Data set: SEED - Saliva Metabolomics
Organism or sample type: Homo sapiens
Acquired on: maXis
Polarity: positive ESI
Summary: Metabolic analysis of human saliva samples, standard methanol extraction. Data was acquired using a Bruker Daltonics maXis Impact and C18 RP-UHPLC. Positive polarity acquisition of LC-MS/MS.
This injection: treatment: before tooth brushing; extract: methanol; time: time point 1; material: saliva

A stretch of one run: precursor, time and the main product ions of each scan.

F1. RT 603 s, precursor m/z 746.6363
184.0804 72
185.0830 6
264.2772 23
265.2633 9
282.2891 37
283.2929 10
284.3036 11
300.2997 35
301.3033 8
318.3110 19
548.5600 15
549.5641 6
566.5704 100
567.5730 48
568.5771 8
584.5812 49
585.5836 28
586.5883 6

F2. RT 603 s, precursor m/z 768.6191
146.9838 5
184.0805 100
185.0816 5
631.5901 4
711.5292 7
766.5361 4
766.6013 5
768.6216 84

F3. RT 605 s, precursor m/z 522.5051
79.0581 4
82.0682 6
95.0904 4
238.2625 24
239.2686 9
250.2612 100
251.2639 22
252.2753 7
264.2777 33
265.2838 9
268.2726 6
269.2766 5
282.2872 5
295.1721 4
355.2902 5
519.2970 4
519.4050 6

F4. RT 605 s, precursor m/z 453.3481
181.0898 6
187.0430 100
188.0462 11
205.0590 6
253.1206 5
451.2142 6
451.2585 5
453.3482 13

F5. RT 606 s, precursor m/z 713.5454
164.0142 28
250.2607 27
252.2777 13
264.2779 93
265.2821 21
282.2877 18
306.2864 39
404.2703 30
534.5416 23
572.5193 66
573.5248 23
590.5315 27
591.5327 14
670.4995 100
671.5018 45
672.5062 13
711.5253 32
713.5404 91

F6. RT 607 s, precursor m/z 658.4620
106.0532 36
120.9716 36
145.0656 65
164.0141 59
233.2362 23
251.2447 49
280.2725 79
308.2689 100
309.2734 25
326.2801 39
395.3033 61
413.3156 50
495.4589 56
496.4625 28
517.4421 43
615.4152 35
655.5126 24
658.4589 34

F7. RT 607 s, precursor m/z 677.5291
128.0361 3
348.2623 3
417.2877 1
435.2966 14
436.2987 3
536.5219 1
538.5372 1
544.4866 1
572.4866 1
590.4957 11
591.4965 4
592.4968 1
615.5275 1
659.5159 3
660.5209 2
661.5274 1
675.5380 1
677.5283 100

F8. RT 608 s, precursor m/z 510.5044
224.2449 5
236.2454 46
237.2487 8
252.2777 11
254.2564 5
264.2775 100
265.2810 21
282.2883 14

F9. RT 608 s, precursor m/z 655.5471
106.0538 23
145.0658 62
163.0775 13
233.2341 27
251.2456 52
252.2491 10
280.2731 70
281.2762 14
298.2844 11
308.2685 100
309.2717 21
326.2798 34
330.2742 7
395.3027 46
396.3035 13
413.3148 34
414.3176 10
637.5325 9

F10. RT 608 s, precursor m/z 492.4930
224.2452 5
236.2458 51
237.2489 9
252.2764 11
254.2559 6
264.2777 100
265.2808 21
282.2896 13

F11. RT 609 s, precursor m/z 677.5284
128.0364 3
348.2623 2
349.2660 1
417.2864 1
435.2976 14
436.2996 4
544.4869 1
572.4828 1
590.4939 13
591.4969 5
592.5051 1
615.5283 1
659.5161 4
660.5228 2
677.5286 100

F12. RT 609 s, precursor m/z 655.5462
106.0540 28
145.0657 69
163.0770 15
233.2343 26
251.2456 50
252.2482 11
280.2730 80
281.2758 18
298.2830 10
308.2685 100
309.2722 24
326.2792 37
330.2733 8
395.3036 49
396.3068 13
413.3135 36
414.3181 10
637.5347 11

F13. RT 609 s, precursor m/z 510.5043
224.2450 6
236.2454 63
237.2488 10
252.2771 10
254.2569 9
264.2774 100
265.2807 19
282.2879 14

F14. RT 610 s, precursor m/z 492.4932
224.2428 7
236.2464 52
237.2481 13
252.2775 8
254.2562 6
264.2781 100
265.2805 15
282.2891 18

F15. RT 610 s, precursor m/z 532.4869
137.0625 7
137.1403 6
262.2610 20
282.2881 15
529.4749 12
530.4411 6
530.4829 7
530.8890 5
532.4841 100

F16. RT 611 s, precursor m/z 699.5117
256.2730 6
287.2059 9
299.2654 5
335.2707 5
427.2712 14
428.2737 7
457.2804 9
522.5437 8
558.5042 19
559.4940 40
560.4879 22
561.4967 6
669.5022 64
670.5068 26
671.5012 5
697.4868 5
697.5845 9
699.5093 100

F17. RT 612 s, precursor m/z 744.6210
184.0797 17
236.2452 14
252.2770 18
253.2802 4
264.2776 100
265.2816 20
282.2896 15
300.2980 6
534.5416 10
535.5421 6
546.5419 36
547.5458 15
548.5562 11
564.5521 20
565.5544 8
726.6101 9
727.6085 5

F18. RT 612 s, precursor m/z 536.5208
250.2615 10
262.2616 100
263.2649 22
280.2727 15

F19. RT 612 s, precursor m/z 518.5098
250.2621 10
262.2616 100
263.2650 21
280.2726 14

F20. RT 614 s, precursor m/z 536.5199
250.2609 10
262.2615 100
263.2650 22
264.2746 6
280.2726 15

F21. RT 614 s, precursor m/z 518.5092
250.2627 11
251.2632 4
262.2618 100
263.2649 18
264.2759 6
280.2720 17

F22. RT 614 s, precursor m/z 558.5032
137.0630 4
252.2808 4
254.2945 4
256.2732 6
264.2784 9
266.2933 8
280.2733 4
282.2899 20
284.3043 14
300.2969 16
520.5292 8
537.5276 4
538.5343 23
539.5369 14
540.5385 5
555.4905 5
556.5488 5
558.5039 100

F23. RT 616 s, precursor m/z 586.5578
97.1052 11
184.8962 10
238.2621 14
250.2623 28
264.2790 40
265.2582 12
268.2721 35
282.2880 96
283.2875 21
286.2839 15
296.3082 19
300.3004 43
301.3051 11
550.5328 26
551.5369 14
568.5455 100
569.5541 30
570.5483 10

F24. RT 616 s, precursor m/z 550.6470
90.9815 1
237.1173 1
252.2775 6
264.2767 16
270.2901 2
282.2876 4
284.3058 2
285.2536 1
298.2990 1
298.3543 3
300.3011 1
506.5059 2
518.5118 2
536.5541 2
548.4881 2
550.6450 100

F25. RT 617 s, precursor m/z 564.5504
95.0884 10
252.2755 11
262.2606 22
263.2517 11
264.2776 47
265.2799 10
280.2729 100
281.2754 17
282.2880 43
283.2914 12
284.3036 15
298.2820 35
308.3046 9
310.3199 39
313.2848 18
327.3499 8
546.5386 10
561.4190 11

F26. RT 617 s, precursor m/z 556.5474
252.2757 11
256.2706 22
257.2755 6
264.2768 63
265.2670 15
270.2877 9
282.2888 73
283.2918 21
300.2994 74
301.3039 16
318.3106 25
319.3131 5
520.5233 18
521.5303 11
538.5351 100
539.5389 39
540.5394 9
556.5470 10

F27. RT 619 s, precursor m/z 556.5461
252.2767 20
256.2724 17
264.2772 100
265.2772 21
270.2869 4
282.2881 58
283.2911 11
300.2994 41
301.3025 8
318.3106 16
520.5245 11
538.5342 50
539.5386 21
556.5446 5

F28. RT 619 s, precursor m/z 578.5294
264.2817 4
310.3197 5
575.4375 7
576.5129 100
578.5286 69

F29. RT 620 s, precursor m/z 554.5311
252.2764 26
253.2798 5
264.2769 100
265.2802 22
282.2882 16
518.5080 4

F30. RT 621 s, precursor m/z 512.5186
95.0892 8
109.1051 6
228.2394 60
229.2430 11
238.2597 4
254.2919 8
256.2706 14
266.2918 55
267.2960 10
284.3038 89
285.3066 19
302.3138 10
476.4978 10
477.5002 5
494.5075 100
495.5091 38
496.5121 6
512.5165 4

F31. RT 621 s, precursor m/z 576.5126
69.0714 2
81.0729 5
95.0882 4
107.0879 2
109.1029 4
121.1058 2
123.1200 2
135.1212 2
149.1388 2
207.1090 6
239.2417 5
247.2467 3
265.2592 2
282.2885 2
573.4219 3
573.5106 6
574.5336 4
576.5130 100

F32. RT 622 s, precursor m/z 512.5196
95.0883 12
109.1057 11
228.2390 59
229.2427 18
238.2594 7
254.2914 13
256.2722 12
266.2928 62
267.2961 16
284.3028 95
285.3074 23
302.3137 10
476.4967 10
477.4962 5
494.5079 100
495.5124 42
496.5126 8
512.5204 5

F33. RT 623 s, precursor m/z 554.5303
252.2750 25
264.2770 100
265.2810 24
282.2881 18
300.2968 5
518.5106 5
551.6492 45
552.6504 11

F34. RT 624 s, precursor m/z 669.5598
106.0539 37
135.1204 18
145.0643 83
163.0735 16
233.2298 18
251.2461 42
280.2720 59
281.2756 15
308.2668 100
309.2836 21
326.2770 35
344.2891 14
395.3038 38
396.3070 14
413.3130 21
629.3890 73
630.3975 29
666.5367 16

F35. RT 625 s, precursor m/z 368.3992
95.0898 6
102.0940 8
123.0429 6
133.1057 6
161.1423 4
177.0925 6
179.1119 6
203.1822 4
237.1158 4
368.4007 100

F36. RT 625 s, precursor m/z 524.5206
238.2612 13
250.2614 100
251.2646 20
264.2773 23
265.2806 4
268.2731 14

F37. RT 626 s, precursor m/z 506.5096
238.2614 10
250.2614 100
251.2651 17
264.2773 16
265.2819 5
268.2734 12

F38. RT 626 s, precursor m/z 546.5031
123.1239 4
528.4917 3
543.4863 3
544.4860 3
546.5033 100

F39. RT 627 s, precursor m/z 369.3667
81.0742 17
93.0746 18
95.0899 41
105.0746 26
107.0905 19
109.1055 44
119.0910 30
121.1068 23
123.1220 15
133.1072 34
135.1228 41
147.1228 100
149.1387 29
159.1230 13
161.1390 75
175.1558 35
215.1891 17
369.3658 40

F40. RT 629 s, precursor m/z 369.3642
93.0739 19
95.0895 30
105.0741 29
107.0897 23
109.1052 38
119.0900 25
121.1056 17
123.1212 14
133.1062 35
135.1217 47
147.1219 100
149.1380 22
159.1215 14
161.1382 83
175.1546 33
201.1708 16
215.1866 20
369.3645 46

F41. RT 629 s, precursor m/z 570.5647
97.1054 8
254.2929 6
266.2913 28
267.2976 10
268.2722 18
269.2749 7
284.3045 82
285.3080 11
298.3209 9
300.3022 9
302.3149 10
313.2816 8
534.5417 43
535.5422 8
552.5515 100
553.5534 55
554.5645 8
570.5668 14

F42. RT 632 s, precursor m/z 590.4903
95.0900 3
109.1055 2
123.0463 2
193.0877 3
197.0846 2
223.1077 2
264.2787 2
310.3247 3
313.2797 5
337.2849 5
338.2911 2
348.2633 8
587.4227 2
587.4755 7
587.5641 32
588.4991 4
588.5660 14
590.4900 100

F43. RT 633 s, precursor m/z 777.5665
127.0455 1
184.0817 1
223.0692 1
243.0964 1
299.0640 1
337.2848 2
355.0821 2
359.0390 1
497.3256 8
498.3279 2
499.3362 2
505.3432 1
521.3216 11
522.3231 4
523.3412 2
775.5064 1
775.5950 2
777.5684 100

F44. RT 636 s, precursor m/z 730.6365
266.2915 15
284.3032 51
285.3062 10
302.3126 13
532.5583 6
550.5706 100
551.5741 43
552.5755 9
568.5811 40
569.5839 15

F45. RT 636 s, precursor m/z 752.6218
752.4366 1
752.6204 100

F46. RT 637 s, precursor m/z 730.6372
184.0795 6
266.2928 16
284.3025 50
285.3089 11
302.3149 10
316.2415 5
427.2662 12
532.5568 5
550.5708 100
551.5741 53
552.5769 7
560.5215 5
568.5787 38
569.5852 13
697.5272 41
698.5292 19
727.5387 90
728.5396 40

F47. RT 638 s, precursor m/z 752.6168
197.1169 3
312.3429 3
578.5291 5
749.4388 3
749.5471 3
750.5446 3
752.6210 100

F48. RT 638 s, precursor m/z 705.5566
128.0353 3
348.2599 2
373.2960 1
417.2806 1
435.2934 13
436.2973 4
578.5303 1
600.5138 1
601.5117 1
618.5231 11
619.5237 4
620.5270 2
643.5518 1
644.5664 1
687.5425 3
688.5518 1
689.5500 1
705.5560 100

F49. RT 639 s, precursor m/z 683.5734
106.0529 29
145.0653 65
163.0759 12
233.2318 27
251.2453 55
252.2487 15
280.2723 78
281.2766 16
298.2812 11
308.2669 100
309.2727 33
310.2814 11
326.2762 47
327.2805 12
358.3035 11
395.3024 35
413.3118 52
665.5636 13

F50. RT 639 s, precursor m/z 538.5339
252.2749 12
264.2762 100
265.2789 19
282.2868 24
283.2884 4
520.5246 5

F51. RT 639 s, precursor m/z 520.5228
95.0897 13
97.1041 9
252.2757 21
255.1306 6
264.2761 100
265.2775 25
282.2845 27
295.1565 6
351.1971 6
517.2696 5
517.3824 17
518.3943 7

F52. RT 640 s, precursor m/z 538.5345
252.2756 12
264.2764 100
265.2792 20
282.2871 17
283.2911 4

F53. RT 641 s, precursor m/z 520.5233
252.2776 11
264.2762 100
265.2787 16
282.2871 12

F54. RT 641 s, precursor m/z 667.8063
283.2726 8
311.2980 16
353.2063 6
449.9871 6
549.4620 6
606.5610 9
607.5641 6
664.5334 6
665.3149 8
665.4365 10
665.5433 14
667.8091 100

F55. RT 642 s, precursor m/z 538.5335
252.2758 12
264.2762 100
265.2795 22
282.2872 16

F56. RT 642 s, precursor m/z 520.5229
252.2757 12
264.2761 100
265.2794 20
282.2870 16

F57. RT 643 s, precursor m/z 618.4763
80.9494 6
82.9477 6
393.9843 6
415.9817 5
476.0091 6
478.0026 9
540.0210 29
560.5176 100
561.5181 39
562.5196 7
615.5175 5
615.5433 7
616.5596 5

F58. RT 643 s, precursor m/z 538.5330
252.2756 11
264.2759 100
265.2793 21
282.2869 15

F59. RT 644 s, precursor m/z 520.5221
252.2759 12
264.2759 100
265.2794 21
282.2866 15

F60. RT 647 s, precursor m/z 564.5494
250.2590 10
262.2598 100
263.2631 20
264.2717 4
280.2712 16
281.2758 4

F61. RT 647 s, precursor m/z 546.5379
250.2600 10
262.2610 100
263.2622 14
264.2756 5
280.2715 23

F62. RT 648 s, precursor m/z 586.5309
123.0467 3
137.0609 3
209.0896 3
298.3179 3
529.3973 2
548.5551 2
566.5729 3
586.5305 100

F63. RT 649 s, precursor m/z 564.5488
234.2293 4
250.2602 10
252.2744 9
262.2601 100
263.2641 15
264.2758 64
265.2801 14
267.2754 7
280.2739 20
282.2861 16
284.3028 5
310.3200 6
546.5372 8
547.5508 4
561.4070 5
561.5377 9
562.4083 7
562.5303 5

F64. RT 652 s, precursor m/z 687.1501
164.0125 11
237.1153 4
255.1236 3
353.2044 3
521.4717 4
543.4507 7
549.4606 4
550.5366 5
575.4714 4
627.5817 3
683.5756 4
684.4711 5
685.4484 45
685.5836 9
685.6308 9
687.1498 100

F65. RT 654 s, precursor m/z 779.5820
239.2409 1
313.2802 1
339.2984 2
355.0766 1
497.3187 9
498.3239 1
523.3367 6
524.3361 3
525.3488 1
613.5179 1
617.5278 1
723.5669 1
777.5540 5
778.0414 3
779.5811 100

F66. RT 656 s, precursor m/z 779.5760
251.1339 1
285.0251 1
313.2810 2
339.2948 3
355.0750 1
497.2560 1
497.3184 13
498.3211 4
501.3526 1
523.2815 1
523.3334 13
524.3422 5
618.5258 1
777.5532 9
778.0514 8
779.5806 100

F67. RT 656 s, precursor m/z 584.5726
109.1034 6
236.2418 9
252.2739 17
264.2751 100
265.2618 24
282.2853 74
283.2910 14
284.3012 19
300.2958 66
301.3006 12
318.3078 19
319.3083 6
548.5524 10
549.5569 8
566.5616 66
567.5651 19
568.5781 7
584.5762 10

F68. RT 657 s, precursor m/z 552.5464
264.2759 7
266.2878 6
268.3067 6
278.2906 59
279.2957 14
296.3017 12
550.6411 100

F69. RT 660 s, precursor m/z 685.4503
562.5306 1
685.4506 100

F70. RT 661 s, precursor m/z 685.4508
685.4506 100

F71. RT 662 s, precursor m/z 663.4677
383.1491 7
439.2133 39
440.2167 12
495.2770 100
496.2812 35
497.2852 6
551.3412 65
552.3421 26
553.3465 6
607.4045 35
608.4068 16
663.4702 14

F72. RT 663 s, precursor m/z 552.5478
236.2428 5
238.2591 5
250.2592 44
251.2623 6
252.2735 12
264.2752 100
265.2795 19
268.2692 6
278.2902 10
282.2862 22
550.6407 71

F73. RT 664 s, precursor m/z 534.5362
191.0728 8
236.2415 10
238.2557 8
250.2591 59
251.2674 9
252.2740 11
253.2773 7
264.2741 100
265.2790 32
268.2708 10
278.2917 15
282.2862 41
283.2921 12
284.3052 9
309.2861 9
531.3742 9
531.4943 19
532.4979 9

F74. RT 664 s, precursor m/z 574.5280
123.0476 4
137.0592 6
197.0835 5
571.5258 6
572.5309 7
574.5308 100
